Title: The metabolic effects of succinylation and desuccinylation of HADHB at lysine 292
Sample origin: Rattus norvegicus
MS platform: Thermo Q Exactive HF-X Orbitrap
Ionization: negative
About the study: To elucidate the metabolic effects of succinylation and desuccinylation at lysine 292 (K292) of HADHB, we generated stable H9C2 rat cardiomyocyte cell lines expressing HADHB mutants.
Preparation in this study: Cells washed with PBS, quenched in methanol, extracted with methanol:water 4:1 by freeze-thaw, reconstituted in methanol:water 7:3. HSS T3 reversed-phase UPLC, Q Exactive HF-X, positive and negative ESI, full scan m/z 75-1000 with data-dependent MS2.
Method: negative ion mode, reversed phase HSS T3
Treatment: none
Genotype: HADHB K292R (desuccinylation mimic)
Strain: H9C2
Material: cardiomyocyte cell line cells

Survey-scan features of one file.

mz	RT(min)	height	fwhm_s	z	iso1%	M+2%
87.0078	0.11	1.4e7	11	-	-	-
89.0234	0.38	5.2e7	17	-	-	-
87.0078	0.38	1.4e7	7	-	-	-
89.0234	0.50	4.9e7	6	-	-	-
98.0237	0.50	8.9e6	9	-	-	-
87.0078	0.54	1.4e7	4	-	-	-
201.0242	0.58	1.0e7	4	1	15	11
838.0460	0.64	6.2e6	3	-	-	-
141.0155	0.65	9.7e8	5	1	5	1
305.0222	0.65	2.8e8	4	1	9	2
387.0267	0.65	2.5e8	4	1	12	3
223.0185	0.65	2.2e8	4	1	7	1
469.0263	0.65	1.7e8	4	1	14	4
551.0343	0.65	1.4e8	4	1	17	4
633.0355	0.65	1.0e8	4	1	18	5
715.0351	0.65	8.3e7	3	1	21	5
797.0429	0.65	4.6e7	4	1	25	-
879.0381	0.65	2.6e7	3	1	25	-
961.0543	0.65	1.2e7	3	1	23	-
567.0037	0.65	9.8e6	4	-	-	-
649.0110	0.65	9.1e6	4	-	-	-
484.9999	0.65	8.9e6	4	-	-	-
731.0097	0.65	7.3e6	3	-	-	-
320.9958	0.65	7.1e6	4	-	-	-
127.0003	0.65	6.3e6	5	-	-	-
282.9580	0.68	8.3e7	3	-	-	-
402.9938	0.68	6.7e7	3	1	12	3
364.9594	0.68	5.1e7	4	-	-	-
156.9898	0.68	1.2e7	5	-	-	-
98.9548	0.68	7.3e6	4	-	-	-
610.9686	0.68	7.1e6	4	-	-	-
96.9686	0.69	2.3e9	3	-	-	-
178.9722	0.69	2.4e8	3	-	-	-
260.9761	0.69	6.8e7	2	-	-	-
132.0294	0.69	3.7e7	2	-	-	-
78.9563	0.69	9.6e6	5	-	-	-
116.9712	0.70	1.3e8	4	-	-	-
118.9683	0.70	4.6e7	7	-	-	-
234.8674	0.70	4.3e7	3	-	-	-
236.9308	0.70	3.1e7	2	-	-	-
236.8661	0.70	2.7e7	3	-	-	-
274.8875	0.70	2.1e7	2	-	-	-
332.8440	0.70	1.1e7	2	-	-	-
238.9283	0.70	9.1e6	3	-	-	-
334.8419	0.70	7.1e6	3	-	-	-
198.9747	0.70	7.1e6	4	-	-	-
270.8449	0.71	3.5e7	7	-	-	-
272.8418	0.71	3.4e7	7	-	-	-
212.8855	0.71	2.9e7	14	-	-	-
352.7796	0.71	2.1e7	13	-	-	-
350.7833	0.71	1.6e7	13	-	-	-
468.6946	0.71	1.6e7	13	-	-	-
470.6984	0.71	1.4e7	13	-	-	-
410.7385	0.71	1.3e7	13	-	-	-
354.7788	0.71	1.0e7	7	-	-	-
274.8388	0.71	1.0e7	13	-	-	-
412.7354	0.71	1.0e7	14	-	-	-
174.9304	0.71	9.7e6	4	-	-	-
292.8439	0.73	3.1e7	4	-	-	-
290.8476	0.73	2.6e7	4	-	-	-
294.8417	0.73	1.7e7	4	-	-	-
350.8046	0.73	1.6e7	4	-	-	-
348.8062	0.73	1.2e7	4	-	-	-
352.8039	0.73	9.8e6	4	-	-	-
584.6340	0.73	8.1e6	13	-	-	-
484.6696	0.73	6.6e6	6	-	-	-
582.6407	0.73	6.6e6	3	-	-	-
236.8835	0.73	6.4e6	4	-	-	-
542.6289	0.73	6.1e6	5	-	-	-
92.9269	0.74	1.2e9	7	-	-	-
94.9241	0.74	7.6e8	7	-	-	-
268.8014	0.74	1.5e8	6	-	-	-
150.8854	0.74	1.4e8	7	-	-	-
152.8828	0.74	1.4e8	7	-	-	-
96.9209	0.74	1.3e8	7	-	-	-
266.8042	0.74	1.0e8	6	-	-	-
270.7972	0.74	1.0e8	6	-	-	-
210.8412	0.74	9.1e7	6	-	-	-
208.8442	0.74	7.1e7	6	-	-	-
326.7585	0.74	5.8e7	6	-	-	-
154.8797	0.74	4.7e7	7	-	-	-
328.7557	0.74	4.6e7	6	-	-	-
212.8388	0.74	4.2e7	6	-	-	-
272.7940	0.74	3.3e7	6	-	-	-
324.7609	0.74	2.8e7	5	-	-	-
284.7754	0.74	2.4e7	4	-	-	-
108.9009	0.74	2.1e7	8	-	-	-
562.5863	0.74	1.8e7	5	-	-	-
286.7721	0.74	1.6e7	4	-	-	-
110.8978	0.74	1.5e7	7	-	-	-
282.7767	0.74	1.3e7	4	-	-	-
558.5943	0.74	1.3e7	5	-	-	-
342.7329	0.74	1.1e7	4	-	-	-
576.5642	0.74	1.1e7	4	-	-	-
226.8152	0.74	1.0e7	4	-	-	-
344.7309	0.74	9.4e6	4	-	-	-
224.8193	0.74	8.1e6	4	-	-	-
578.5605	0.74	8.0e6	4	-	-	-
574.5621	0.74	7.3e6	4	-	-	-
796.4152	0.74	6.5e6	6	-	-	-
274.7926	0.74	6.2e6	5	-	-	-
295.0485	0.75	3.0e7	5	1	11	40
330.7532	0.75	1.8e7	6	-	-	-
215.0323	0.76	9.7e7	5	1	6	33
384.7162	0.76	2.5e7	5	-	-	-
386.7135	0.76	2.2e7	5	-	-	-
388.7575	0.76	2.1e7	6	-	-	-
560.5928	0.76	2.1e7	5	-	-	-
328.8034	0.76	2.1e7	13	-	-	-
444.6737	0.76	2.0e7	6	-	-	-
502.6325	0.76	1.9e7	5	1	11	69
442.6743	0.76	1.9e7	5	-	-	-
390.7566	0.76	1.6e7	6	-	-	-
446.6707	0.76	1.6e7	5	-	-	-
386.7606	0.76	1.5e7	6	-	-	-
500.6364	0.76	1.3e7	5	1	30	-
388.7129	0.76	1.1e7	5	-	-	-
145.0607	0.76	1.0e7	7	-	-	-
382.7188	0.76	9.5e6	6	-	-	-
564.5820	0.76	9.0e6	5	-	-	-
460.6461	0.76	8.1e6	5	-	-	-
504.6768	0.76	8.0e6	6	-	-	-
440.6811	0.76	7.6e6	5	-	-	-
794.4219	0.76	7.3e6	4	-	-	-
448.6692	0.76	6.1e6	7	-	-	-
146.0448	0.77	6.5e7	4	1	5	-
330.7999	0.77	2.4e7	13	-	-	-
418.1099	0.77	1.7e7	3	-	-	-
332.7983	0.77	1.2e7	13	-	-	-
128.0344	0.79	6.6e7	4	1	6	-
306.0765	0.79	5.0e7	4	-	-	-
195.0442	0.79	4.9e7	3	-	-	-
133.0129	0.79	1.4e7	3	-	-	-
185.9928	0.79	1.2e7	4	-	-	-
328.0590	0.79	1.2e7	3	-	-	-
87.0078	0.79	1.2e7	4	-	-	-
191.0186	0.79	9.5e6	3	-	-	-
386.0157	0.79	7.1e6	4	-	-	-
232.8900	0.81	2.0e7	10	-	-	-
116.0704	0.81	1.8e7	4	-	-	-
119.0337	0.81	1.2e7	12	-	-	-
116.9713	0.82	1.4e8	10	1	2	34
141.0159	0.82	6.7e7	6	1	5	-
234.8867	0.82	2.0e7	10	-	-	-
314.8919	0.82	1.2e7	6	-	-	-
130.0862	0.82	1.2e7	4	-	-	-
174.9305	0.82	1.2e7	10	-	-	-
88.0393	0.82	1.2e7	11	-	-	-
316.8897	0.82	1.1e7	6	-	-	-
256.9344	0.82	1.0e7	6	-	-	-
198.9746	0.82	9.6e6	5	-	-	-
176.9273	0.82	7.9e6	10	-	-	-
258.9310	0.82	7.1e6	7	-	-	-
89.0234	0.84	1.9e8	6	1	4	-
146.9823	0.84	2.3e7	6	-	-	-
178.9723	0.84	1.6e7	11	-	-	-
148.9788	0.84	7.7e6	5	-	-	-
171.0270	0.84	6.8e6	4	-	-	-
94.9893	0.85	9.2e6	19	-	-	-
526.6556	0.86	7.2e6	11	-	-	-
528.6539	0.87	9.8e6	13	-	-	-
237.0913	0.95	1.0e8	4	1	9	3
114.0552	0.95	1.1e7	4	-	-	-
139.9836	0.95	8.4e6	5	-	-	-
402.9939	0.95	7.7e6	4	-	-	-
104.0342	0.95	7.3e6	4	-	-	-
176.0088	0.95	6.7e6	4	-	-	-
179.0557	0.95	6.0e6	2	-	-	-
215.0323	0.96	1.6e8	4	1	8	31
124.0061	0.96	7.5e7	5	-	-	-
160.8413	0.96	6.7e7	4	-	-	-
162.8382	0.96	6.3e7	4	-	-	-
118.0500	0.96	3.2e7	5	1	6	-
295.0487	0.96	2.7e7	5	1	9	41
145.0607	0.96	2.2e7	4	-	-	-
164.8349	0.96	2.0e7	4	-	-	-
181.9653	0.96	1.3e7	5	-	-	-
168.0421	0.96	7.7e6	5	-	-	-
335.0683	0.96	7.1e6	4	-	-	-
146.0448	0.97	1.4e8	4	1	5	-
132.0294	0.97	3.2e7	3	-	-	-
418.1104	0.97	1.2e7	7	1	18	41
204.0036	0.97	1.1e7	4	-	-	-
102.0550	0.97	8.5e6	4	-	-	-
130.0612	0.97	8.3e6	4	-	-	-
243.9663	0.97	7.1e6	4	-	-	-
357.0499	0.97	6.9e6	4	-	-	-
197.8077	0.99	2.6e7	10	-	-	-
195.8100	0.99	1.9e7	11	-	-	-
195.0514	0.99	1.8e7	4	1	9	-
332.8439	0.99	1.5e7	10	-	-	-
199.8043	0.99	1.4e7	11	-	-	-
334.8409	0.99	9.3e6	11	-	-	-
266.0038	0.99	6.3e6	4	-	-	-
154.9273	1.00	1.5e8	10	-	-	-
132.9454	1.00	1.3e8	10	-	-	-
216.9275	1.00	6.1e7	11	-	-	-
156.9245	1.00	5.0e7	10	-	-	-
134.9423	1.00	4.3e7	10	-	-	-
212.8855	1.00	3.1e7	9	-	-	-
274.8873	1.00	2.5e7	10	-	-	-
214.8833	1.00	2.0e7	9	-	-	-
394.8452	1.00	1.0e7	6	-	-	-
198.9173	1.00	9.9e6	11	-	-	-
135.0290	1.00	9.7e6	5	-	-	-
276.8840	1.00	8.1e6	10	-	-	-
392.8003	1.00	6.9e6	8	-	-	-
248.8627	1.00	6.8e6	7	-	-	-
250.8594	1.00	6.0e6	8	-	-	-
197.0216	1.01	7.0e6	11	-	-	-
390.8023	1.01	7.0e6	10	-	-	-
96.9588	1.02	7.8e6	6	-	-	-
133.0129	1.11	4.7e7	5	1	5	-
336.8864	1.11	2.5e7	4	-	-	-
314.9044	1.11	1.9e7	4	-	-	-
456.8440	1.11	1.2e7	3	-	-	-
434.8639	1.11	1.1e7	3	-	-	-
96.9686	1.12	1.5e9	7	1	0	1
78.9580	1.12	2.5e8	7	-	-	-
194.9452	1.12	9.7e7	6	-	-	-
176.9349	1.12	3.0e7	7	-	-	-
134.8935	1.12	1.2e7	7	-	-	-
249.0395	1.12	8.8e6	4	-	-	-
187.0388	1.12	6.9e6	6	-	-	-
151.0617	1.14	4.4e7	5	-	-	-
302.5330	1.14	3.0e7	3	2	19	-
305.0682	1.14	2.9e7	4	-	-	-
662.1019	1.14	1.6e7	5	1	24	-
148.0429	1.14	1.4e7	5	1	15	-
323.0275	1.14	1.3e7	4	-	-	-
402.0102	1.14	1.0e7	5	-	-	-
125.0000	1.14	9.7e6	5	-	-	-
184.9850	1.14	6.6e6	7	-	-	-
306.0751	1.15	5.3e8	4	1	12	4
89.0234	1.15	4.2e8	6	1	4	-
195.0442	1.15	4.0e8	4	1	7	2
96.9589	1.15	2.8e8	4	-	-	-
128.0340	1.15	2.6e8	4	1	6	-
426.0211	1.15	1.8e8	4	1	13	2
180.0658	1.15	9.4e7	4	1	10	-
346.0536	1.15	8.6e7	3	1	10	-
191.0184	1.15	8.1e7	4	1	6	-
402.9938	1.15	7.1e7	4	1	9	3
611.1446	1.15	5.7e7	4	-	-	-
199.0364	1.15	5.4e7	3	1	6	-
112.9363	1.15	4.6e7	4	-	-	-
404.0521	1.15	3.2e7	4	1	14	-
565.0438	1.15	2.8e7	4	1	19	-
540.0513	1.15	2.6e7	4	1	17	-
606.0755	1.15	2.2e7	4	1	19	-
87.0078	1.15	2.1e7	7	-	-	-
272.0886	1.15	1.6e7	4	-	-	-
194.0380	1.15	1.5e7	4	-	-	-
145.0130	1.15	1.5e7	3	-	-	-
114.0264	1.15	1.2e7	4	-	-	-
760.0818	1.15	1.2e7	3	1	24	-
98.9548	1.15	1.2e7	3	-	-	-
442.0154	1.15	1.2e7	4	-	-	-
613.1442	1.15	1.0e7	4	-	-	-
226.0117	1.15	9.8e6	4	-	-	-
444.0325	1.15	9.4e6	3	-	-	-
134.0463	1.15	9.0e6	4	-	-	-
113.0200	1.15	8.3e6	3	-	-	-
187.0003	1.15	7.9e6	5	-	-	-
216.0432	1.15	7.7e6	4	-	-	-
278.0434	1.15	7.6e6	4	-	-	-
111.0187	1.15	6.5e6	6	-	-	-
362.0505	1.15	6.3e6	4	-	-	-
279.0387	1.16	2.4e7	4	1	9	34
505.9888	1.16	1.6e7	13	1	17	-
328.0592	1.16	1.4e7	4	1	16	-
243.0621	1.16	9.0e6	5	-	-	-
151.0248	1.16	6.7e6	5	-	-	-
168.0460	1.17	1.9e8	5	1	9	-
266.0224	1.17	3.2e7	5	1	9	-
204.0223	1.17	2.1e7	4	-	-	-
116.0704	1.17	8.9e6	64	-	-	-
206.0201	1.17	6.7e6	6	-	-	-
137.1301	1.20	2.9e8	6	1	7	1
88.0393	1.20	1.2e7	18	-	-	-
226.0046	1.20	6.7e6	6	-	-	-
136.1238	1.20	6.0e6	4	-	-	-
130.0862	1.21	3.6e8	8	1	6	-
114.0551	1.21	1.2e7	39	-	-	-
117.0179	1.25	1.8e7	13	-	-	-
87.0078	1.26	1.3e7	7	-	-	-
305.0680	1.29	6.1e6	4	2	38	-
180.0658	1.31	2.8e7	3	1	8	-
161.0443	1.32	7.2e6	40	-	-	-
246.0163	1.32	6.0e6	6	-	-	-
87.0078	1.36	1.2e7	4	-	-	-
103.0389	1.39	1.1e7	14	1	7	-
87.0078	1.44	1.2e7	5	-	-	-
178.9721	1.47	1.2e7	23	-	-	-
302.0649	1.50	1.8e7	8	1	11	31
116.9712	1.50	9.4e6	24	-	-	-
365.1354	1.50	9.0e6	10	1	20	-
134.0464	1.51	1.0e7	11	1	7	-
326.1095	1.51	6.7e6	8	1	19	-
115.0390	1.52	1.1e8	13	1	6	-
87.0078	1.54	1.2e7	10	-	-	-
83.0241	1.61	6.1e6	7	-	-	-
89.0234	1.71	6.5e7	57	-	-	-
98.0237	1.71	7.1e6	43	-	-	-
164.0710	1.73	4.4e8	9	1	10	1
222.0297	1.73	1.9e7	10	1	9	33
351.1328	1.73	1.5e7	7	1	22	-
284.0301	1.73	1.4e7	11	1	12	-
147.0436	1.73	1.2e7	8	-	-	-
262.0476	1.73	7.8e6	9	-	-	-
246.0745	1.75	1.7e7	14	1	13	-
117.0546	1.85	2.3e7	11	1	6	-
141.0157	1.86	4.9e7	170	-	-	-
101.0232	1.92	1.8e7	290	-	-	-
218.1029	2.01	2.6e8	8	1	10	1
254.0801	2.01	1.5e7	8	1	10	33
316.0800	2.01	1.4e7	8	1	12	3
338.0616	2.01	9.5e6	8	-	-	-
276.0606	2.01	8.9e6	8	1	12	42
88.0393	2.02	9.0e6	59	-	-	-
300.1069	2.02	8.2e6	8	1	17	-
83.0241	2.05	7.9e6	8	-	-	-
290.1167	2.20	1.1e7	9	1	15	-
208.1137	2.21	3.3e8	6	1	13	1
207.1071	2.21	2.6e7	5	-	-	-
266.0714	2.21	1.6e7	7	1	13	31
328.0726	2.21	1.1e7	7	1	11	-
439.2151	2.21	1.1e7	4	1	24	-
306.0927	2.21	9.7e6	6	1	13	-
244.0894	2.21	9.4e6	5	1	10	33
417.2347	2.21	8.9e6	4	1	26	-
179.0380	2.21	6.5e6	13	-	-	-
434.1843	2.22	1.1e7	4	1	25	-
412.2032	2.22	8.9e6	4	1	22	-
120.0743	2.22	6.3e6	6	-	-	-
203.0823	2.23	2.0e8	6	1	12	1
116.0496	2.23	8.7e6	5	-	-	-
239.0592	2.23	6.7e6	6	1	16	27
261.0402	2.25	8.4e6	7	1	13	34
323.0408	2.25	6.5e6	7	-	-	-
285.0853	2.25	6.2e6	10	1	17	-
87.0078	2.28	1.4e7	41	-	-	-
198.0320	2.32	2.0e8	6	1	10	33
280.0349	2.32	1.0e7	6	1	13	32
255.9910	2.32	8.7e6	6	1	7	67
492.6989	2.36	1.1e7	6	2	50	-
181.0497	2.37	1.2e7	10	1	12	-
449.1840	2.42	9.9e6	6	2	36	-
382.5502	2.43	6.1e6	22	-	-	-
167.0194	2.47	1.5e7	6	-	-	-
87.0078	2.47	1.3e7	12	-	-	-
83.0242	2.48	8.0e6	4	-	-	-
129.0546	2.58	6.4e8	9	1	7	1
211.0582	2.58	6.7e6	9	1	9	-
101.0597	2.58	6.2e6	9	1	5	-
89.0234	2.59	5.1e7	8	-	-	-
87.0078	2.59	1.3e7	11	-	-	-
78.9580	2.62	2.3e7	61	-	-	-
134.0463	2.63	2.7e7	6	1	5	-
332.0596	2.63	2.0e7	5	1	15	35
356.1018	2.63	1.6e7	5	1	16	4
178.9722	2.66	8.2e6	71	-	-	-
165.0180	2.76	6.4e6	13	-	-	-
112.0506	2.83	6.3e6	329	-	-	-
89.0234	2.92	4.9e7	14	-	-	-
87.0078	2.92	1.3e7	14	-	-	-
178.0504	2.95	6.9e6	7	-	-	-
116.9713	3.02	7.0e6	107	-	-	-
87.0440	3.05	1.6e7	8	1	5	-
143.0701	3.07	6.3e6	71	-	-	-
89.0234	3.17	4.6e7	5	-	-	-
231.0692	3.17	4.1e7	7	1	11	4
131.0705	3.32	2.9e7	10	1	7	-
209.0451	3.33	7.6e6	8	1	12	-
186.1126	3.35	1.4e7	5	1	11	-
89.0234	3.37	4.9e7	8	-	-	-
274.1113	3.42	2.4e7	5	1	13	4
121.0284	3.44	2.7e7	8	1	8	-
89.0234	3.49	4.7e7	11	-	-	-
307.1118	3.54	1.5e8	8	1	16	4
351.1010	3.54	1.2e7	8	1	17	5
171.0654	3.55	8.5e6	8	1	11	-
373.0826	3.55	6.9e6	9	1	18	-
229.1338	3.56	3.4e7	8	-	-	-
173.0815	3.57	9.1e6	8	1	11	-
87.0078	3.59	1.2e7	8	-	-	-
159.1015	3.69	7.6e6	7	1	11	-
151.0388	3.71	1.5e7	6	1	7	-
87.0078	3.74	1.2e7	5	-	-	-
89.0234	3.75	4.6e7	14	-	-	-
137.0233	3.82	1.9e7	9	1	9	-
573.2716	3.85	1.5e7	5	1	28	9
89.0234	3.90	4.6e7	6	-	-	-
157.0860	3.91	1.2e7	69	-	-	-
96.9589	3.94	1.2e7	104	-	-	-
101.0597	3.95	1.4e7	6	1	7	-
353.0478	4.00	9.3e7	8	1	20	4
89.0234	4.01	4.7e7	7	-	-	-
880.8738	4.05	7.1e6	5	2	92	-
235.0005	4.10	3.3e8	6	1	11	9
